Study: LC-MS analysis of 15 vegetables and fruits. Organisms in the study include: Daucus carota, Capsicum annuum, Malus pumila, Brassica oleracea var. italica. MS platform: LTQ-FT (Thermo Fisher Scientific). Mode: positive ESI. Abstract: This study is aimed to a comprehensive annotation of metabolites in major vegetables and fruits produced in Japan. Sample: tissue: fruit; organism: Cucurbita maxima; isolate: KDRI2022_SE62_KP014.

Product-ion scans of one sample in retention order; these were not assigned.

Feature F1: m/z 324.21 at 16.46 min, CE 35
• 211.97	3
• 268.09	100

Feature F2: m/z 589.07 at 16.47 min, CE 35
• 247.05	3
• 277.05	18
• 306.92	20
• 319.07	3
• 337.00	9
• 366.96	21
• 391.04	10
• 396.24	3
• 396.97	23
• 408.93	58
• 427.03	100
• 490.98	3
• 545.11	6
• 570.99	9

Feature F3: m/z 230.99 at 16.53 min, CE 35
• 82.60	10
• 100.92	56
• 101.97	9
• 140.09	15
• 140.92	11
• 156.89	10
• 158.89	41
• 167.29	12
• 168.88	19
• 183.89	21
• 184.98	95
• 189.77	28
• 194.06	10
• 201.00	19
• 202.74	20
• 212.17	77
• 212.95	100
• 213.92	13

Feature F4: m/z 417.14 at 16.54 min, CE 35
• 151.89	3
• 284.08	47
• 285.16	100
• 396.98	4

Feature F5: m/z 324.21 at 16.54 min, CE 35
• 212.04	3
• 268.12	100

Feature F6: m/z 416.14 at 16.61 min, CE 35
• 151.93	4
• 284.03	100

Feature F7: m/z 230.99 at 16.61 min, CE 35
• 100.91	50
• 101.87	7
• 141.02	7
• 142.07	11
• 143.05	21
• 157.86	10
• 158.98	15
• 169.00	33
• 182.93	11
• 183.98	20
• 184.98	55
• 189.46	7
• 190.07	8
• 202.49	13
• 203.12	17
• 212.08	64
• 213.05	100
• 214.09	7

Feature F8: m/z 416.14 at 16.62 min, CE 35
• 151.90	3
• 284.06	51
• 285.06	100
• 396.90	3

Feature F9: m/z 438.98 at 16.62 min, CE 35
• 304.95	3
• 333.06	9
• 377.07	4
• 393.90	3
• 395.01	21
• 402.97	13
• 420.87	100

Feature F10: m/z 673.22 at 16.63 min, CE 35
• 351.16	50
• 475.70	38
• 480.93	57
• 482.82	24
• 491.70	21
• 492.93	45
• 513.95	42
• 556.97	33
• 575.28	33
• 582.75	100
• 610.79	61
• 628.77	87
• 655.54	29

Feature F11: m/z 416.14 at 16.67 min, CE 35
• 152.00	4
• 284.06	100

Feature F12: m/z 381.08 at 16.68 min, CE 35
• 200.99	11
• 218.98	11
• 275.02	16
• 276.84	3
• 290.76	5
• 318.85	9
• 335.06	6
• 335.84	6
• 336.98	44
• 344.96	7
• 363.01	100

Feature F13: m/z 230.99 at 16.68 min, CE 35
• 100.93	33
• 102.02	6
• 140.10	4
• 140.87	13
• 143.00	7
• 158.94	13
• 166.82	4
• 168.96	13
• 175.07	7
• 183.98	11
• 184.91	28
• 186.83	7
• 189.12	9
• 189.92	4
• 202.46	7
• 212.02	100
• 213.00	64
• 214.13	5

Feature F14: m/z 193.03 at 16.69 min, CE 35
• 146.85	10
• 174.85	100

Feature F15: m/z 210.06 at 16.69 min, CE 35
• 174.86	7
• 192.76	100

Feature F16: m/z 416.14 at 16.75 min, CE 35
• 152.02	4
• 284.06	100

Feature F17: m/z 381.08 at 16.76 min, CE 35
• 200.90	10
• 218.98	6
• 274.97	10
• 276.94	7
• 318.87	7
• 334.99	3
• 336.78	37
• 344.98	8
• 362.88	100

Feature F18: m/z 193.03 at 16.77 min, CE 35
• 146.88	10
• 174.81	100

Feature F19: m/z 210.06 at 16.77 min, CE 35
• 174.90	6
• 192.84	100

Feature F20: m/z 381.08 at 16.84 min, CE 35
• 200.91	11
• 219.01	7
• 264.86	3
• 275.02	6
• 291.04	4
• 319.01	14
• 321.10	2
• 335.24	2
• 337.04	42
• 345.03	12
• 362.98	100

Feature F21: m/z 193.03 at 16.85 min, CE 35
• 146.77	12
• 174.82	100

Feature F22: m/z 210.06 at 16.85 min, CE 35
• 174.93	6
• 192.83	100

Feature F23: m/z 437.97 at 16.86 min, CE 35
• 308.07	2
• 392.05	4
• 393.94	100
• 419.20	2
• 419.97	3

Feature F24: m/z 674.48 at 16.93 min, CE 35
• 452.35	37
• 481.93	80
• 545.25	100
• 569.02	27
• 578.40	30
• 593.81	23
• 630.00	19
• 657.42	36

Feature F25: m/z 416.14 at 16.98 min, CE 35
• 151.87	5
• 152.98	2
• 284.04	49
• 285.08	100
• 397.01	3

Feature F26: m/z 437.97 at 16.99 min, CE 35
• 392.04	5
• 393.94	100
• 420.01	3

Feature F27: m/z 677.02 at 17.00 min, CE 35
• 484.67	21
• 496.87	12
• 561.95	100
• 579.36	36
• 607.12	16
• 659.24	20

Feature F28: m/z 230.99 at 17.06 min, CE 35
• 100.94	27
• 129.93	7
• 140.82	17
• 141.95	8
• 142.95	18
• 157.81	7
• 158.97	15
• 160.96	17
• 168.85	7
• 170.00	7
• 184.99	28
• 186.93	15
• 189.86	29
• 202.70	8
• 207.47	9
• 212.02	58
• 213.07	100
• 214.06	8

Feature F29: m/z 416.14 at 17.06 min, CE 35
• 151.99	4
• 284.09	47
• 285.05	100
• 397.00	3

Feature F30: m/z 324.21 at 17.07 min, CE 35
• 212.10	3
• 268.11	100

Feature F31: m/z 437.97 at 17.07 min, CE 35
• 392.05	7
• 393.94	100
• 419.88	4

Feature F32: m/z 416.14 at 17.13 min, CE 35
• 151.94	3
• 284.06	100

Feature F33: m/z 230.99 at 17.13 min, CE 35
• 69.74	8
• 100.92	32
• 115.91	8
• 140.94	36
• 158.88	13
• 167.06	8
• 167.96	8
• 168.85	13
• 170.97	8
• 183.76	8
• 184.84	61
• 186.69	22
• 189.17	14
• 189.83	13
• 202.07	9
• 203.02	9
• 212.13	52
• 213.05	100

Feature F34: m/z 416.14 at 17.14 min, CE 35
• 151.91	3
• 152.97	2
• 284.05	43
• 285.07	100
• 397.00	6
• 398.95	2

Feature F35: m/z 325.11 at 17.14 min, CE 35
• 212.04	4
• 268.13	100
• 269.20	21
• 288.85	6

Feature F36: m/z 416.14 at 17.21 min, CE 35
• 151.94	3
• 284.05	100

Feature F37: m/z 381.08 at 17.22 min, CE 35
• 162.10	2
• 189.19	3
• 200.96	24
• 218.95	34
• 224.11	3
• 243.27	4
• 275.08	13
• 277.04	5
• 290.79	6
• 299.21	3
• 319.07	16
• 321.08	4
• 336.01	9
• 336.96	36
• 340.02	3
• 345.14	14
• 362.91	100
• 363.56	2

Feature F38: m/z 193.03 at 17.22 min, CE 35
• 146.86	12
• 174.81	100

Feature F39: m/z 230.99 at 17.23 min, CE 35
• 100.91	19
• 127.85	7
• 140.92	8
• 143.13	14
• 144.79	6
• 158.98	10
• 182.77	6
• 183.99	6
• 184.91	41
• 186.32	6
• 186.96	11
• 188.99	12
• 189.80	18
• 203.07	16
• 207.72	6
• 212.09	55
• 213.07	100
• 213.99	6

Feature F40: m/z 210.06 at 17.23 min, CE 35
• 174.85	6
• 192.78	100

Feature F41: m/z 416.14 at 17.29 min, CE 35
• 152.01	4
• 284.04	100

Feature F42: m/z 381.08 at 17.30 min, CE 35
• 200.94	20
• 219.02	27
• 274.95	13
• 277.92	2
• 291.12	9
• 292.98	4
• 318.89	8
• 321.00	13
• 322.19	2
• 334.58	3
• 335.21	7
• 336.24	5
• 336.96	15
• 339.96	3
• 344.96	16
• 361.05	3
• 362.33	5
• 363.05	100

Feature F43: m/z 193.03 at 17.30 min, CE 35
• 146.83	13
• 174.82	100

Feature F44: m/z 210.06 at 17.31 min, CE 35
• 174.91	6
• 192.81	100

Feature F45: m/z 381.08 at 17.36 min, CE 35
• 200.85	37
• 207.99	4
• 218.84	45
• 251.22	6
• 273.11	4
• 274.99	12
• 302.94	7
• 308.41	4
• 318.99	8
• 321.05	5
• 334.98	10
• 335.95	4
• 336.97	42
• 338.58	4
• 339.46	3
• 344.95	15
• 350.84	3
• 363.05	100

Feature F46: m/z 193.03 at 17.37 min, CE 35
• 146.85	11
• 174.84	100

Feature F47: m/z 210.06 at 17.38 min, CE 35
• 174.92	6
• 192.80	100

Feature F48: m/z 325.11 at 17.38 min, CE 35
• 212.02	3
• 268.09	100
• 269.12	25
• 270.91	2
• 288.79	6

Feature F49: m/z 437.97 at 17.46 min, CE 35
• 308.10	2
• 392.12	6
• 393.91	100
• 419.89	6

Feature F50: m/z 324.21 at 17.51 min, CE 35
• 211.98	3
• 268.10	100

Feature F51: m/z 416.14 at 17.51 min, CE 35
• 151.97	2
• 152.98	3
• 284.09	42
• 285.09	100
• 396.91	3
• 398.93	3

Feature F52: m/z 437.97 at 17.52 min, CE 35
• 392.00	4
• 393.97	100
• 419.98	4

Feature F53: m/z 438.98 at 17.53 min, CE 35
• 315.02	4
• 332.92	6
• 358.96	4
• 376.86	6
• 395.02	18
• 403.04	10
• 420.88	100

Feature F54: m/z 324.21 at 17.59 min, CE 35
• 212.02	3
• 268.12	100

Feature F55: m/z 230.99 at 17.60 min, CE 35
• 100.82	8
• 126.96	7
• 133.04	8
• 140.96	9
• 141.92	8
• 142.87	14
• 145.03	14
• 158.81	12
• 170.92	8
• 175.02	8
• 183.02	9
• 184.92	35
• 186.94	13
• 189.62	17
• 201.03	11
• 203.16	7
• 212.19	43
• 213.07	100

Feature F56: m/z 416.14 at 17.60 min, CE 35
• 151.99	3
• 153.02	2
• 284.11	51
• 285.04	100
• 397.01	6
• 398.99	2

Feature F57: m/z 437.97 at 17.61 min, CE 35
• 308.10	3
• 391.52	3
• 392.20	4
• 393.95	100
• 419.79	4

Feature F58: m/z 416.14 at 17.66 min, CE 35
• 151.95	3
• 284.05	100

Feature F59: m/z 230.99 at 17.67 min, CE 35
• 100.76	14
• 115.82	4
• 118.89	9
• 130.86	10
• 140.82	11
• 142.90	14
• 144.10	5
• 160.70	8
• 168.94	8
• 174.03	4
• 174.94	7
• 184.16	6
• 184.97	35
• 186.00	7
• 189.77	21
• 202.93	20
• 211.99	33
• 213.02	100

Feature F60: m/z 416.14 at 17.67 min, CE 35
• 152.05	4
• 284.09	49
• 285.05	100
• 397.01	6
• 398.86	3

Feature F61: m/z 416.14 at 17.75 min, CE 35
• 152.02	4
• 284.06	100

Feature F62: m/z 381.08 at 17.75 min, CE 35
• 186.76	5
• 200.99	41
• 218.88	43
• 227.22	5
• 234.87	11
• 252.17	9
• 260.87	6
• 283.22	6
• 291.03	7
• 308.28	5
• 316.91	5
• 318.97	12
• 334.53	9
• 336.36	17
• 337.11	31
• 344.90	14
• 362.87	100
• 363.76	5

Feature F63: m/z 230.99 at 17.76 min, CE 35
• 100.85	10
• 126.85	18
• 140.80	30
• 143.15	17
• 147.03	13
• 148.96	12
• 158.76	24
• 174.08	11
• 185.01	52
• 186.80	33
• 189.90	47
• 193.37	11
• 202.10	28
• 202.95	36
• 207.90	17
• 212.13	98
• 213.02	100
• 216.03	13

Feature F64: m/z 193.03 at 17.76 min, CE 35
• 146.77	13
• 174.90	100

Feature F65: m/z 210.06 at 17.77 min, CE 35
• 174.85	7
• 192.82	100

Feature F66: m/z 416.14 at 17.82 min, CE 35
• 151.98	4
• 284.07	100

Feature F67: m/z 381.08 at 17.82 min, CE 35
• 195.30	3
• 200.97	38
• 217.02	4
• 218.92	22
• 250.59	3
• 252.39	3
• 291.06	3
• 308.27	4
• 321.06	7
• 335.12	11
• 336.94	28
• 339.73	8
• 344.94	17
• 353.77	2
• 360.88	3
• 363.07	100

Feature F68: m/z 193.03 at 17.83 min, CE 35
• 146.78	14
• 174.86	100

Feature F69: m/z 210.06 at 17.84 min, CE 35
• 174.85	7
• 192.81	100

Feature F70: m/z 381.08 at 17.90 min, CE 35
• 135.06	4
• 186.91	3
• 200.91	25
• 219.04	17
• 242.98	4
• 248.93	8
• 274.70	9
• 299.79	4
• 302.98	4
• 308.26	5
• 319.09	8
• 320.77	10
• 335.13	22
• 337.14	20
• 345.03	11
• 362.95	100
• 363.82	3
• 372.18	5

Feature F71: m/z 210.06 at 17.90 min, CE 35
• 174.86	6
• 192.88	100

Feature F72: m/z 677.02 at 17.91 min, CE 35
• 396.92	88
• 484.92	100
• 514.97	49
• 543.23	47
• 658.89	46

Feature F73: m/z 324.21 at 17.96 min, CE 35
• 212.08	3
• 268.09	100

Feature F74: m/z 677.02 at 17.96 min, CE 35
• 237.76	79
• 466.82	45
• 496.80	66
• 514.95	48
• 658.99	100
